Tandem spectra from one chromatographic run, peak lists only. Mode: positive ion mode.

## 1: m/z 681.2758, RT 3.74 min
622.0268 5
345.1431 8
338.1411 5
337.1375 16
335.1292 7
333.1430 6
321.1319 4
320.1310 12
319.1293 100
314.1237 6
313.1143 8
302.1184 11
301.1197 69
259.1076 9
206.0804 6
204.0650 23
140.0714 9

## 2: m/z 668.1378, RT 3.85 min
622.0289 5
598.0760 6
597.0720 12
580.0641 5
579.0600 20
433.1131 4
363.0398 9
345.0301 9
327.0190 4
272.0636 15
271.0605 100

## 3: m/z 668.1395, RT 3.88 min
622.0267 5
598.0753 5
597.0712 11
580.0637 6
579.0589 18
433.1132 5
363.0376 6
345.0312 9
327.0186 5
273.0662 3
272.0641 13
271.0611 100

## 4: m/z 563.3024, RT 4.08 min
548.7955 23
499.7642 54
499.2617 92
490.7484 26
451.2384 23
450.7369 34
364.1671 26
348.1938 23
332.1600 23
245.1288 36
235.1076 83
226.1204 16
218.1378 20
217.1349 96
207.1135 65
175.1202 34
120.0821 100
70.0669 35

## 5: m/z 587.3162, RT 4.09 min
584.8148 13
584.3127 25
535.7851 16
535.2802 28
534.7828 72
526.7678 12
526.2700 23
364.1668 19
348.1934 21
332.1609 35
245.1288 35
235.1084 59
233.1630 11
218.1361 15
217.1339 100
207.1134 43
120.0823 70
70.0674 16

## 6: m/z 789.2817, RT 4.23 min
434.1410 4
433.1328 21
357.1557 4
289.0941 4
275.1277 4
271.0813 5
257.1171 4
225.1115 4
207.1027 12
189.0916 5
165.0927 21
161.0971 9
145.0498 10
137.0977 4
128.0434 10
127.0395 100
103.0407 3
97.0306 4

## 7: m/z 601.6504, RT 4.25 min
549.2971 20
548.7987 36
500.2645 23
499.7637 48
499.2649 100
490.7475 26
450.7370 30
348.1937 15
342.1443 23
300.1368 19
235.1077 39
233.1655 15
227.1176 14
217.1342 20
207.1121 31
195.0783 17
175.1196 21
120.0816 57

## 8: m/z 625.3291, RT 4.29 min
623.0325 27
622.0292 100
558.0169 4
540.0061 13
477.9893 5

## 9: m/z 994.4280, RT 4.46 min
994.4280 39
976.4109 17
623.2821 27
607.2600 25
606.2548 69
589.2479 19
588.2462 60
419.1942 48
402.1686 36
374.1722 26
318.1463 44
306.1450 58
301.1191 51
273.1242 74
205.0979 100
188.0704 65
159.0909 18
136.0766 54

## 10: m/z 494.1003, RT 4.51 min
399.0393 6
387.0361 6
363.0410 36
346.0349 6
345.0273 36
327.0213 9
309.0096 6
299.0327 5
293.0430 10
272.0643 15
271.0601 100
187.0550 6
127.0408 6

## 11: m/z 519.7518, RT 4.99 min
508.7416 8
508.2409 15
481.0842 26
425.0992 8
279.0402 13
272.0632 32
271.0613 100
261.0271 10
189.1630 4

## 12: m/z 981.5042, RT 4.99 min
981.5062 100
507.1340 15

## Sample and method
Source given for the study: food metagenome
Acquired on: maXis
Material: beverage
Setting: liquid
Method: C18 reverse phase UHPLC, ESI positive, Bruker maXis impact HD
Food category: beverage_nonalcoholic
Extract: ethanol-water (9:1)
Project: GFOP - Food - Beverage - Data set 1
Accession: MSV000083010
